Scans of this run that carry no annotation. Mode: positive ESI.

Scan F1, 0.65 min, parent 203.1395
dominant, 60-100%: 203.141. major, 25-60%: 132.101. minor, 5-25%: 86.094	88.074	109.023	115.090	116.968	131.974	134.991	136.038	144.007	155.086	157.135	162.007	163.037	179.099	181.983	185.135.

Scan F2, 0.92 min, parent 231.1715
dominant, 60-100%: 86.095	231.172. minor, 5-25%: 185.166. trace, 0-5%: 118.087.

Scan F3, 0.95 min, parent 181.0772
dominant, 60-100%: 113.960	124.049. major, 25-60%: 97.028	98.977	112.955	137.987	142.067. minor, 5-25%: 82.023	97.965	131.977	157.972	168.033	177.980.

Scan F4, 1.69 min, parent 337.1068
dominant, 60-100%: 337.105. minor, 5-25%: 160.993	165.055	235.012	258.939	262.130	263.164	310.887	326.897.

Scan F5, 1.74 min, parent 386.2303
dominant, 60-100%: 386.232. minor, 5-25%: 83.061	170.966	340.232. trace, 0-5%: 95.059	112.085	156.074	159.079	216.091	235.054	240.929	251.026	285.942	289.026	301.124	312.954	341.212	378.933.

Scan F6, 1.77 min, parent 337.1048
dominant, 60-100%: 337.106. minor, 5-25%: 76.926	120.079	123.036	143.074	182.081	191.002	214.039	219.148	252.989	261.064	269.029	286.058	295.083	301.079. trace, 0-5%: 118.046	241.040	247.143.

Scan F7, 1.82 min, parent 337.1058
dominant, 60-100%: 337.108. minor, 5-25%: 143.072	147.001	151.098	157.139	207.069	219.159	245.893	284.155	301.044	306.106	335.183. trace, 0-5%: 105.067	267.054	313.925	322.006.

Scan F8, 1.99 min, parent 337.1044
dominant, 60-100%: 337.108. minor, 5-25%: 116.060	155.083	165.074	209.133	219.014	219.151	220.157	234.122	246.131	275.902	278.152	284.074	297.065	308.897	312.024	335.179. trace, 0-5%: 237.121.

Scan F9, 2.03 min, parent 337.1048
dominant, 60-100%: 337.107. minor, 5-25%: 120.080	158.995	166.045	189.083	209.084	219.149	225.123	244.133	253.046	258.951	264.954	275.168	276.175	317.180	318.982	319.087	335.219.

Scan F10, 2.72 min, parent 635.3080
dominant, 60-100%: 343.164	344.172. minor, 5-25%: 133.089	136.074	180.101	195.097	211.121	223.124	225.140	239.159	269.130	271.144	283.145	284.148	285.156	345.177	633.339	635.312.

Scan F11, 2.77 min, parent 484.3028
dominant, 60-100%: 484.305. minor, 5-25%: 93.067	97.065	110.069	126.102	156.078	170.101	173.063	177.110	180.098	211.137	211.951	213.163	242.114	349.142	398.721	410.225	464.889.

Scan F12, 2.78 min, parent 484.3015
dominant, 60-100%: 484.303. minor, 5-25%: 81.072	85.084	95.049	110.068	111.075	129.074	140.050	145.078	156.079	180.101	195.090	230.078	369.244	380.669	438.286	471.234	482.299.

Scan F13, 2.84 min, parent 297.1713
dominant, 60-100%: 83.086	126.090	211.127. major, 25-60%: 124.077	125.084	136.078	195.097	196.100	209.120	212.130	223.129	225.140	269.131	270.133	284.152	285.162	297.168. minor, 5-25%: 110.059.

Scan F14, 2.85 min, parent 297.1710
dominant, 60-100%: 126.093. major, 25-60%: 83.085	211.127	212.130	285.161. minor, 5-25%: 81.054	109.082	121.088	124.076	125.080	152.063	209.109	210.113	223.118	225.130	255.114	269.134	295.153.

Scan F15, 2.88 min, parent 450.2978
dominant, 60-100%: 430.332. major, 25-60%: 431.336. minor, 5-25%: 110.071	128.070	156.076	448.219	450.299. trace, 0-5%: 81.035	432.341.

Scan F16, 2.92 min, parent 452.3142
dominant, 60-100%: 83.060	110.070. major, 25-60%: 97.102	129.056	142.090	146.102	165.102	225.146	227.112	244.214	271.111	271.142	278.098	339.229	408.143	431.365	432.337	449.349.

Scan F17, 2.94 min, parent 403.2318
dominant, 60-100%: 331.209	403.231. major, 25-60%: 236.130	259.123	260.133	278.139. minor, 5-25%: 107.067	134.091	147.058	176.105	177.078	193.091	218.118	275.096	307.116	378.196	385.119	401.027.

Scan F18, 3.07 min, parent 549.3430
dominant, 60-100%: 299.176	300.183	549.346. major, 25-60%: 547.326. minor, 5-25%: 124.076	126.086	164.074	196.106	225.140	239.151	240.164	269.122	270.135	285.167	355.260	426.284	468.211	477.267.

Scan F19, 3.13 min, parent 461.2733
dominant, 60-100%: 389.254	461.279. minor, 5-25%: 81.037	121.074	138.100	161.131	181.100	182.994	199.063	209.095	240.151	242.144	254.200	389.301	390.254	399.099	435.198	459.299.

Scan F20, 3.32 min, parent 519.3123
dominant, 60-100%: 519.314. minor, 5-25%: 447.294	517.309. trace, 0-5%: 84.080	150.088	221.112	239.086	251.089	293.217	301.156	341.237	355.107	391.306	445.042	448.217	448.297	507.499	517.365.

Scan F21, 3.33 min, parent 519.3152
dominant, 60-100%: 519.316. major, 25-60%: 447.295. minor, 5-25%: 448.294. trace, 0-5%: 95.054	183.074	191.070	207.165	229.139	363.222	376.162	423.366	449.300	471.320	473.141	517.311.

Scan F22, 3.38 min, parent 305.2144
dominant, 60-100%: 149.096. minor, 5-25%: 99.041	105.069	113.060	121.095	133.120	149.061	166.088	171.121	173.126	177.122	180.110	182.107	184.073	217.139	264.073	265.171	276.154.

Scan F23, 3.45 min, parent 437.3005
dominant, 60-100%: 267.208	276.197	437.300. major, 25-60%: 204.174. minor, 5-25%: 81.071	135.076	138.126	164.106	197.118	210.154	222.172	258.187	321.219	339.222	340.221	399.283	419.290	435.244.

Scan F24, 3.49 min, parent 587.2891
dominant, 60-100%: 299.138	587.293. major, 25-60%: 155.067	285.101	362.199	362.688. minor, 5-25%: 223.113	257.129	271.144	273.101	281.121	300.143	321.120	357.241	363.202	365.129	495.219	513.243.

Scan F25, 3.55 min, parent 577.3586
dominant, 60-100%: 577.353. major, 25-60%: 505.337. minor, 5-25%: 207.041	312.234	408.247	413.136	506.340	507.336. trace, 0-5%: 162.131	165.130	181.086	238.163	295.133	371.269	372.257	537.005	557.334	575.431.

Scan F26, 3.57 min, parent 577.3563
dominant, 60-100%: 505.338	577.354. minor, 5-25%: 246.076	506.349	507.351. trace, 0-5%: 189.044	218.143	301.129	348.164	431.261	444.901.

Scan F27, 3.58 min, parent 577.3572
dominant, 60-100%: 577.356. major, 25-60%: 505.337. minor, 5-25%: 88.037	209.092	219.054	332.091	495.203	506.320	561.305	575.309. trace, 0-5%: 93.070	115.053	229.072	251.193	311.165	335.147	358.171	411.158.

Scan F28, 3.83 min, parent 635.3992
dominant, 60-100%: 563.377	635.397. minor, 5-25%: 564.383	565.370. trace, 0-5%: 195.116	312.134	314.221	348.266	411.211	476.202	502.292	562.028	586.578	632.292.

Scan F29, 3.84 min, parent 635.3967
dominant, 60-100%: 563.376	635.397. major, 25-60%: 564.382. minor, 5-25%: 175.111	184.073	488.335. trace, 0-5%: 95.085	123.046	132.070	140.995	157.016	403.245	413.233	466.207	494.257	558.303	563.562	632.670.

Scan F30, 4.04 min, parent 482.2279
dominant, 60-100%: 482.226. major, 25-60%: 348.176	408.191	467.207. minor, 5-25%: 133.099	183.090	189.124	197.113	244.123	255.134	289.123	299.144	300.128	334.164	335.162	419.162	422.209	423.206.

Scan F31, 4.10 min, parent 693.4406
dominant, 60-100%: 693.441. minor, 5-25%: 621.412	622.424. trace, 0-5%: 136.013	154.930	222.883	265.147	310.130	453.102	501.320	550.198	563.375	571.453	607.187	622.350	623.431	674.424	678.746.

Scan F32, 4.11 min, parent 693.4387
dominant, 60-100%: 693.438. major, 25-60%: 621.421. minor, 5-25%: 622.421. trace, 0-5%: 124.114	295.139	348.235	383.255	474.078	547.328	548.344	563.413	621.346	623.424	624.312	624.423	672.428	679.257	690.716.

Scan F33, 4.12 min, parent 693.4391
dominant, 60-100%: 693.440. major, 25-60%: 621.419. minor, 5-25%: 622.419. trace, 0-5%: 131.067	216.864	253.100	327.192	375.153	381.151	428.232	446.272	535.760	574.258	621.279	623.419	673.468.

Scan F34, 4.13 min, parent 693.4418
dominant, 60-100%: 693.438. major, 25-60%: 621.422. minor, 5-25%: 622.421. trace, 0-5%: 218.048	269.049	276.183	321.972	375.190	389.232	441.124	485.199	495.286	497.290	556.148	578.678	622.481	623.418	645.775.

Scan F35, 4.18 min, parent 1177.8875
dominant, 60-100%: 357.280. major, 25-60%: 785.593. minor, 5-25%: 339.270	358.284	375.291	786.596. trace, 0-5%: 215.181.

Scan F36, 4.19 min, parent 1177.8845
dominant, 60-100%: 357.279. major, 25-60%: 785.592. minor, 5-25%: 339.268	358.282	375.290	786.596. trace, 0-5%: 215.180	247.170	787.602.

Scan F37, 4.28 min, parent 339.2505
dominant, 60-100%: 339.255. minor, 5-25%: 130.986	134.079	141.091	163.152	177.020	229.159	235.141	238.978	261.043	296.183	316.187	337.106	337.173	337.236.

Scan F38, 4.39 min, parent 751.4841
dominant, 60-100%: 751.483. major, 25-60%: 679.459. minor, 5-25%: 147.126	563.376	622.404	680.464. trace, 0-5%: 123.038	152.125	225.103	289.138	308.873	447.301	508.183	576.233	592.730	679.749	681.475	682.483.

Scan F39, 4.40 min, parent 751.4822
dominant, 60-100%: 751.483. major, 25-60%: 679.463. minor, 5-25%: 680.472. trace, 0-5%: 79.056	131.069	184.094	223.095	294.095	297.115	382.260	415.194	447.292	499.280	542.099	622.418	645.962	681.396	682.505.

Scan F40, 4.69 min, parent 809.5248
dominant, 60-100%: 737.505	809.527. major, 25-60%: 738.509. minor, 5-25%: 99.043	131.067	139.008	149.078	229.075	330.171	438.224	443.299	446.166	461.327	526.574	650.208	739.541	751.839	792.674.

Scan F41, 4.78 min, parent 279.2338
dominant, 60-100%: 279.235. major, 25-60%: 81.069	95.084	209.153. minor, 5-25%: 109.064	121.103	131.087	135.111	137.128	151.158	161.131	173.029	197.162	210.157	221.106	223.166	249.171	272.915.

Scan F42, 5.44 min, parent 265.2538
dominant, 60-100%: 265.255. major, 25-60%: 95.084	247.242. minor, 5-25%: 81.071	83.086	93.070	97.064	97.101	107.085	109.100	111.081	111.118	121.100	135.117	149.133	167.142	191.181	248.240.

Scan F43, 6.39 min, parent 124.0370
dominant, 60-100%: 124.035. major, 25-60%: 87.006	106.015. minor, 5-25%: 99.004	116.975.

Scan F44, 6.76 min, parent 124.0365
dominant, 60-100%: 124.037. minor, 5-25%: 115.964.

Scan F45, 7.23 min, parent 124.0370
dominant, 60-100%: 124.038. major, 25-60%: 97.009. minor, 5-25%: 96.045	113.967.

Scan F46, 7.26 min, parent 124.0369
dominant, 60-100%: 124.033. minor, 5-25%: 107.048.

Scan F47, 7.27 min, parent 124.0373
dominant, 60-100%: 124.036. minor, 5-25%: 83.069.

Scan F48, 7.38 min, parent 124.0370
dominant, 60-100%: 124.039. minor, 5-25%: 81.067.

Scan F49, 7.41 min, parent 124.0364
dominant, 60-100%: 124.037. major, 25-60%: 84.040. minor, 5-25%: 81.067	83.060.

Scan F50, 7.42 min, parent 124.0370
dominant, 60-100%: 124.034. major, 25-60%: 95.083.

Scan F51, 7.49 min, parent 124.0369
dominant, 60-100%: 124.036. minor, 5-25%: 107.062.

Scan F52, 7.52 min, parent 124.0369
dominant, 60-100%: 124.086. major, 25-60%: 124.036. minor, 5-25%: 123.090.

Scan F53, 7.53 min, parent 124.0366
dominant, 60-100%: 124.035. minor, 5-25%: 97.027.

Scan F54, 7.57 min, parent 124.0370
dominant, 60-100%: 124.088. major, 25-60%: 124.038. minor, 5-25%: 123.077	123.092.

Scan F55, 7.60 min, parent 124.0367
dominant, 60-100%: 124.037. minor, 5-25%: 84.046.

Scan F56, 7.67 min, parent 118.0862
dominant, 60-100%: 118.085. minor, 5-25%: 94.944.

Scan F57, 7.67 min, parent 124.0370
dominant, 60-100%: 124.087. minor, 5-25%: 123.080	123.095	124.032.

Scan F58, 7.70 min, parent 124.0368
dominant, 60-100%: 124.085. minor, 5-25%: 123.045	124.037. trace, 0-5%: 123.076	124.003.

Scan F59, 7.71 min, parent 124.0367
dominant, 60-100%: 83.061	124.040.

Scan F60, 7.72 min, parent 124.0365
dominant, 60-100%: 124.088. major, 25-60%: 124.038. minor, 5-25%: 123.077	123.383	124.521. trace, 0-5%: 124.239.
